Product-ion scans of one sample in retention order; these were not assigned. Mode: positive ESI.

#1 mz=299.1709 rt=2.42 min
116.0717   54 | 126.0959   58 | 154.1021   68 | 164.0822   61 |
191.0808   52 | 199.1179   65 | 213.1361   52 | 281.1602   111 |
299.1723   999

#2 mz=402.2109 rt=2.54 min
110.0738   83 | 123.1171   261 | 145.0480   280 | 156.0761   45 |
162.0760   67 | 202.1080   999 | 203.1122   116 | 354.2014   64 |
400.2051   88 | 402.2102   179

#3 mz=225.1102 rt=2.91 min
99.0434   56 | 133.0646   77 | 133.1028   64 | 150.0955   58 |
154.0656   294 | 179.1565   67 | 181.0762   999 | 182.0806   77 |
199.0896   656 | 200.0921   59

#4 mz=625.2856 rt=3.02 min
140.0703   37 | 148.0766   34 | 182.0811   35 | 287.1394   72 |
393.9734   30 | 477.9881   34 | 540.0060   131 | 558.0169   35 |
622.0291   999 | 623.0321   270

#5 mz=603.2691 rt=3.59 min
227.0595   205 | 245.0701   357 | 246.0742   63 | 263.0801   558 |
264.0834   39 | 415.1639   999 | 416.1687   191 | 417.1711   40 |
419.1644   52 | 433.1747   59

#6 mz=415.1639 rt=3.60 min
171.0338   103 | 189.0422   62 | 209.0490   202 | 227.0595   734 |
245.0700   999 | 246.0729   101 | 263.0796   919 | 264.0848   106 |
281.0918   68 | 413.2484   117

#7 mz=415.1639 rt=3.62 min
163.0401   91 | 209.0497   226 | 227.0588   647 | 245.0699   999 |
247.0715   89 | 263.0797   828 | 264.0856   107 | 281.0870   84 |
287.1608   85 | 413.2641   136

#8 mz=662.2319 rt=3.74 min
249.0912   28 | 253.0866   28 | 267.1021   213 | 268.1061   39 |
285.1134   28 | 295.0969   999 | 296.1004   199 | 297.1033   27 |
313.1077   109 | 314.1110   24

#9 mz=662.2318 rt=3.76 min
249.0937   22 | 253.0871   25 | 267.1017   229 | 268.1069   31 |
285.1093   30 | 295.0972   999 | 296.1011   152 | 297.1015   28 |
313.1068   122 | 314.1091   36

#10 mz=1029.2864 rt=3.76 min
353.1033   55 | 369.0656   314 | 370.0685   112 | 375.0802   106 |
387.0755   771 | 388.0810   170 | 685.1857   42 | 699.1763   999 |
700.1779   492 | 701.1855   78

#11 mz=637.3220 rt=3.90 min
325.1641   29 | 333.0635   76 | 343.1643   330 | 344.1732   999 |
345.1769   223 | 469.2566   146 | 470.2607   64 | 512.2386   120 |
513.2419   35 | 637.3221   413

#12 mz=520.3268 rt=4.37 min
101.0610   12 | 206.1172   12 | 232.1287   12 | 384.2540   42 |
385.2578   14 | 402.2666   55 | 403.2720   17 | 420.2756   32 |
518.3067   14 | 520.3271   999

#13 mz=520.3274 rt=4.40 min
253.0715   23 | 305.1349   31 | 358.1136   21 | 384.2536   53 |
402.2646   27 | 403.2661   24 | 420.2769   43 | 455.2133   23 |
518.2814   29 | 520.3267   999

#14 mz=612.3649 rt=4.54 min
180.1010   62 | 359.1970   39 | 484.2753   63 | 486.2765   52 |
487.2810   999 | 488.2876   274 | 489.2880   43 | 609.3625   51 |
610.3549   52 | 612.3646   943

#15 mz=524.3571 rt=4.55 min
84.0818   91 | 109.0658   115 | 480.3314   999 | 481.3375   164 |
482.3318   91 | 506.3106   90 | 508.3661   130 | 521.3293   177 |
522.3376   396 | 524.3587   819

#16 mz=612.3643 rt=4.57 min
147.0449   109 | 180.1022   525 | 303.1689   107 | 351.2247   75 |
359.1979   112 | 487.2806   999 | 488.2879   487 | 609.3172   87 |
609.3627   85 | 612.3663   890

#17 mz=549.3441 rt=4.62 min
227.1552   21 | 285.1633   17 | 299.1755   468 | 300.1836   999 |
301.1870   205 | 302.1893   26 | 424.2593   117 | 425.2661   172 |
426.2711   69 | 549.3428   258

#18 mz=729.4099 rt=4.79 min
269.1062   112 | 287.1171   167 | 288.1225   27 | 305.1280   470 |
306.1310   73 | 323.1385   58 | 499.2582   999 | 500.2618   267 |
501.2625   57 | 517.2702   40

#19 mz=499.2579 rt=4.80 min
251.0959   80 | 269.1067   437 | 270.1107   60 | 287.1169   713 |
288.1205   101 | 305.1274   999 | 306.1305   169 | 323.1371   103 |
386.2725   37 | 499.2603   161

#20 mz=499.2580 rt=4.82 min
251.0962   101 | 269.1047   378 | 287.1164   669 | 288.1215   75 |
305.1284   999 | 306.1322   150 | 323.1402   110 | 386.2722   129 |
404.2721   90 | 499.2550   161

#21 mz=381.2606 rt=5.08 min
109.1040   39 | 123.0418   50 | 123.0811   33 | 145.1007   45 |
149.0955   36 | 177.0968   38 | 319.2635   54 | 349.1965   36 |
379.2508   58 | 381.2625   999

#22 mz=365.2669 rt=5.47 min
121.0611   42 | 165.0455   55 | 237.1124   101 | 292.2698   42 |
363.2953   42 | 365.2655   999

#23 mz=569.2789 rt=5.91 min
123.0405   97 | 138.0545   72 | 203.1104   64 | 225.0716   65 |
275.1269   74 | 295.1480   65 | 309.1698   78 | 567.2632   180 |
567.3403   76 | 569.2745   999

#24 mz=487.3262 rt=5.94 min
97.0639   54 | 109.0983   61 | 159.1150   68 | 165.0558   69 |
188.0812   61 | 205.0865   82 | 487.3266   999

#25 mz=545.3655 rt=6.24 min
123.0392   48 | 137.0568   33 | 197.0789   35 | 223.0956   26 |
253.1049   37 | 369.2479   31 | 503.3074   47 | 543.2586   35 |
543.3672   32 | 545.3656   999

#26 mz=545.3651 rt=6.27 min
121.1049   40 | 137.0598   62 | 157.0141   40 | 221.1119   44 |
233.0615   45 | 249.1082   40 | 503.3216   72 | 543.3134   48 |
543.3634   96 | 545.3657   999

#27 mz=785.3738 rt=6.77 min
211.0955   43 | 311.1434   79 | 315.1878   39 | 782.5239   50 |
785.3718   999

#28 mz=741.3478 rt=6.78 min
123.0416   77 | 137.0586   63 | 247.2052   62 | 292.2293   55 |
301.0360   90 | 739.3720   59 | 739.5164   89 | 741.3446   999

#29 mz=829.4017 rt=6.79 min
728.4626   48 | 827.5252   39 | 829.3978   999

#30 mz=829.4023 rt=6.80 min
133.0880   48 | 180.0736   52 | 829.4014   999

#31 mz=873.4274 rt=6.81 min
123.0446   42 | 133.0845   54 | 181.0832   46 | 221.1435   40 |
772.4974   49 | 873.4292   999

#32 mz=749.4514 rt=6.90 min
124.0823   14 | 144.0792   14 | 146.0953   19 | 177.1176   15 |
239.1009   17 | 247.2029   29 | 307.1840   14 | 691.3658   16 |
705.4120   36 | 749.4482   999

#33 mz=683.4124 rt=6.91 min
89.0600   26 | 121.0631   16 | 124.0843   15 | 133.0862   27 |
165.0887   22 | 248.2068   15 | 407.2112   13 | 497.2733   15 |
680.9037   16 | 683.4075   999

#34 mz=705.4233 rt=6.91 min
89.0601   33 | 133.0854   41 | 163.1124   16 | 247.2060   27 |
291.2307   21 | 451.2289   23 | 661.3953   24 | 702.4150   26 |
703.4062   29 | 705.4224   999

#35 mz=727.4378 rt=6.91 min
89.0598   46 | 123.0343   19 | 155.0990   20 | 265.1072   25 |
419.2233   19 | 451.2337   23 | 683.9040   25 | 684.4145   22 |
725.4375   21 | 727.4346   999

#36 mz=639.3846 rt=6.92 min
133.0849   61 | 144.0771   28 | 165.0901   18 | 247.2116   23 |
407.2086   18 | 451.2418   22 | 595.3518   24 | 636.3808   29 |
637.4421   28 | 639.3833   999

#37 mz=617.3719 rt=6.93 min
351.9605   58 | 393.9715   49 | 415.9701   55 | 455.9855   71 |
475.9925   103 | 477.9855   112 | 540.0065   333 | 558.0137   87 |
615.3692   39 | 617.3684   999

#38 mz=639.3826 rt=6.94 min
89.0622   44 | 123.0405   33 | 177.1102   24 | 195.1013   32 |
247.2113   32 | 291.2329   34 | 357.2336   32 | 595.3582   23 |
637.4349   52 | 639.3840   999

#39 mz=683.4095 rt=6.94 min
123.0397   34 | 133.0866   30 | 193.0797   25 | 209.0757   26 |
277.0988   27 | 291.2412   28 | 617.3599   25 | 680.4065   34 |
681.4070   28 | 683.4092   999

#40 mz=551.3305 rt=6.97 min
121.0627   112 | 123.0431   93 | 235.1304   71 | 237.1103   93 |
523.2662   194 | 525.2923   106 | 548.8140   80 | 549.3377   62 |
549.3791   63 | 551.3327   999

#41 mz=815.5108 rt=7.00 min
163.0714   20 | 182.0903   22 | 815.5129   999

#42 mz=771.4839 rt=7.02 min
209.0790   26 | 771.4858   999

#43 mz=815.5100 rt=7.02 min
123.0407   53 | 181.0837   25 | 193.0861   29 | 197.0486   29 |
209.0815   24 | 267.1184   29 | 815.5151   999

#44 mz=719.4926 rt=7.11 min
255.1173   41 | 423.2607   44 | 717.3725   41 | 719.4941   999

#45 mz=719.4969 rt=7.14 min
197.0801   32 | 309.1703   26 | 343.2200   39 | 357.2287   28 |
385.1839   32 | 719.4921   999

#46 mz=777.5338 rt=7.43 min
323.1455   29 | 343.2215   35 | 376.3191   29 | 777.5335   999

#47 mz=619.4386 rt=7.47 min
331.9530   155 | 393.9693   276 | 413.9778   111 | 415.9712   129 |
455.9868   240 | 475.9905   198 | 477.9903   406 | 540.0036   999 |
558.0176   277 | 619.4380   952

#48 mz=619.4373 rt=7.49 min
393.9694   170 | 413.9759   242 | 415.9739   120 | 455.9877   153 |
475.9929   188 | 477.9901   355 | 540.0056   979 | 541.0155   128 |
558.0186   223 | 619.4410   999

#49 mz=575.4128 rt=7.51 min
195.0977   25 | 267.1213   41 | 277.2269   26 | 295.0763   24 |
517.2484   27 | 575.4118   999

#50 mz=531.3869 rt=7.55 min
123.0418   111 | 137.0580   63 | 145.0994   40 | 197.0807   81 |
237.1134   59 | 311.1474   49 | 529.3141   53 | 531.3861   999

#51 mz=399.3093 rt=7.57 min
123.0410   97 | 179.0679   47 | 179.1109   47 | 209.0777   46 |
237.1108   81 | 267.1182   54 | 399.3066   999

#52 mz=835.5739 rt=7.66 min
235.1404   30 | 374.3034   30 | 375.3082   30 | 481.2477   29 |
483.2604   53 | 835.5744   999

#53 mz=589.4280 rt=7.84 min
123.0431   37 | 157.0923   38 | 181.0823   114 | 211.0904   33 |
251.1240   41 | 281.1392   35 | 325.1612   35 | 327.1420   51 |
459.2680   36 | 589.4301   999

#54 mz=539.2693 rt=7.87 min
193.0876   26 | 295.1125   26 | 480.2538   38 | 495.2803   38 |
510.2252   29 | 521.2585   32 | 537.2654   30 | 537.3483   28 |
537.3780   31 | 539.2655   999

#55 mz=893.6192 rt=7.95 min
891.5249   55 | 893.6188   999

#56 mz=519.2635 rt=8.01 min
149.1273   29 | 251.0493   37 | 307.1109   52 | 363.1762   60 |
449.2714   51 | 461.2432   31 | 462.2440   96 | 493.2568   85 |
517.3438   32 | 519.2628   999

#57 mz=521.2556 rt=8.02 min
419.2271   15 | 449.2273   16 | 449.2732   43 | 462.2430   49 |
463.2474   21 | 478.2380   26 | 493.2604   36 | 494.2693   15 |
519.2619   281 | 521.2556   999

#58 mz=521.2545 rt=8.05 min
197.0833   23 | 433.2013   24 | 448.2294   25 | 449.2730   60 |
462.2497   78 | 463.2497   42 | 493.2649   46 | 519.2620   205 |
519.4080   19 | 521.2540   999

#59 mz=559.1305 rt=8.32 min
123.0384   70 | 139.0730   67 | 181.0826   58 | 193.0853   54 |
195.0966   54 | 197.0806   51 | 225.0646   46 | 237.1122   55 |
295.1514   47 | 559.1294   999

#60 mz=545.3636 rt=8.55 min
123.0419   196 | 165.0327   47 | 237.1113   69 | 283.1223   52 |
317.1719   45 | 545.3658   999

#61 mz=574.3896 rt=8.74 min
123.0414   94 | 137.0545   67 | 181.0866   121 | 183.0646   56 |
197.0797   60 | 237.1070   106 | 255.1158   53 | 293.1410   72 |
329.1507   55 | 574.3857   999

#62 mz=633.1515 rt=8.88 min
123.0412   32 | 123.0821   36 | 137.0593   37 | 237.1074   38 |
299.0732   31 | 311.1453   40 | 355.0692   42 | 357.0713   57 |
631.4736   38 | 633.1507   999

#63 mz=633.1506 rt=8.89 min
123.0431   58 | 137.0596   33 | 251.1296   45 | 295.1207   35 |
329.1593   33 | 351.1742   39 | 356.0747   33 | 357.0656   59 |
631.4787   33 | 633.1490   999

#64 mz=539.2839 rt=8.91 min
163.0743   67 | 181.0833   112 | 193.0865   92 | 237.1070   149 |
251.1256   85 | 279.1579   79 | 293.1368   90 | 295.1534   115 |
351.1827   97 | 537.3112   999

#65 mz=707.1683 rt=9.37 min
123.0411   29 | 137.0573   26 | 209.0806   21 | 223.0609   23 |
255.1217   20 | 357.0679   40 | 369.1948   23 | 705.3782   23 |
705.4619   22 | 707.1688   999

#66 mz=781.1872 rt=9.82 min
123.0413   53 | 137.0556   32 | 209.0790   30 | 223.0655   28 |
237.1111   32 | 295.1510   32 | 351.1755   31 | 356.0735   26 |
357.0694   57 | 781.1854   999

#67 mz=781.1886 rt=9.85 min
181.0848   83 | 197.0773   65 | 209.0799   106 | 237.1108   65 |
295.1537   54 | 323.1475   61 | 355.0691   66 | 357.0693   78 |
381.1847   56 | 781.1842   999

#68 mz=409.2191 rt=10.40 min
123.0417   278 | 177.0890   321 | 179.0680   569 | 223.0932   342 |
237.1091   999 | 349.1619   232 | 351.1789   340 | 407.2057   245 |
407.2364   204 | 409.2206   414

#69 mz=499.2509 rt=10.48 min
123.0415   999 | 137.0579   325 | 179.0676   308 | 181.0832   471 |
193.0846   277 | 195.0993   379 | 235.1311   356 | 237.1096   735 |
295.1544   369 | 325.1638   274

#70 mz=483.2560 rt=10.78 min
123.0416   501 | 181.0826   562 | 193.0824   359 | 195.0983   461 |
209.0781   366 | 235.1298   309 | 237.1099   999 | 295.1520   548 |
481.2408   319 | 483.2557   331

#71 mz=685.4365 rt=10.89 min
123.0414   53 | 137.0569   45 | 195.0994   44 | 237.1093   43 |
311.1452   48 | 323.1455   42 | 369.1843   54 | 385.1793   42 |
683.4329   48 | 685.4357   999

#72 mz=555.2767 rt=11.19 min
123.0415   992 | 137.0568   466 | 179.0678   523 | 181.0846   498 |
193.0845   536 | 195.0989   673 | 237.1097   999 | 251.1245   398 |
295.1500   759 | 553.2980   606

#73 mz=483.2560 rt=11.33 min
123.0411   837 | 179.0666   361 | 181.0846   470 | 195.0990   402 |
209.0784   375 | 237.1094   999 | 295.1507   531 | 481.2391   368 |
481.2724   354 | 483.2537   324

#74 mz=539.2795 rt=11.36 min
123.0419   180 | 181.0833   91 | 235.1306   101 | 237.1091   181 |
251.1248   105 | 281.2964   130 | 282.2792   999 | 283.2823   185 |
295.1509   82 | 299.3066   160

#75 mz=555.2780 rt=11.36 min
123.0422   693 | 137.0567   542 | 181.0831   840 | 193.0850   520 |
195.0980   792 | 237.1097   999 | 251.1267   746 | 295.1513   908 |
552.6324   719 | 553.2888   535

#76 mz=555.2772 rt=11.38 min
123.0410   999 | 181.0835   675 | 193.0826   516 | 195.1005   669 |
197.0783   681 | 223.0932   533 | 235.1305   525 | 237.1081   920 |
295.1494   752 | 553.2971   622

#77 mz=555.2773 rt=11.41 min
123.0414   948 | 137.0577   480 | 181.0845   999 | 193.0834   629 |
195.0994   832 | 197.0791   865 | 237.1079   898 | 251.1241   591 |
295.1485   718 | 555.2748   501

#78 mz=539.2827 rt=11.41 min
123.0414   304 | 195.0986   189 | 223.0929   158 | 235.1317   182 |
237.1096   293 | 281.2947   189 | 282.2787   999 | 283.2816   215 |
295.1494   172 | 299.3061   251

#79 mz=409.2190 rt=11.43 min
123.0407   431 | 179.0690   643 | 179.1041   361 | 209.0781   309 |
223.0938   478 | 237.1098   999 | 349.1624   303 | 351.1783   423 |
407.2058   282 | 409.2200   547

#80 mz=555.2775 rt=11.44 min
123.0416   834 | 179.0684   568 | 181.0823   992 | 195.0984   782 |
223.0935   516 | 237.1094   999 | 251.1274   619 | 255.1210   524 |
295.1522   623 | 552.6369   626

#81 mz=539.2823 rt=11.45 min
123.0418   401 | 179.0676   252 | 193.0825   194 | 195.0983   228 |
237.1097   321 | 281.2973   229 | 282.2789   999 | 283.2840   274 |
295.1508   283 | 537.2606   276

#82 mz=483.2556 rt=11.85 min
123.0416   643 | 181.0828   405 | 195.0975   308 | 209.0779   270 |
235.1311   324 | 237.1102   999 | 293.1369   265 | 295.1520   653 |
481.2706   270 | 483.2596   273

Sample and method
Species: Ceratotherium simum simum
MS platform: maXis
Study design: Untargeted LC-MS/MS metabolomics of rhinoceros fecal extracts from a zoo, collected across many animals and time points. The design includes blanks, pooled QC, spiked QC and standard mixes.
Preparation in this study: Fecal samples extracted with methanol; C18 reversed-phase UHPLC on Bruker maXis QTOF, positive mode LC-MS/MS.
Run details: method: C18 UHPLC, Bruker maXis QTOF, positive mode; extract: methanol; material: feces
Study: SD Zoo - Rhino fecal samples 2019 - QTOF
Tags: rhino, transition, fecal metabolome
Accession: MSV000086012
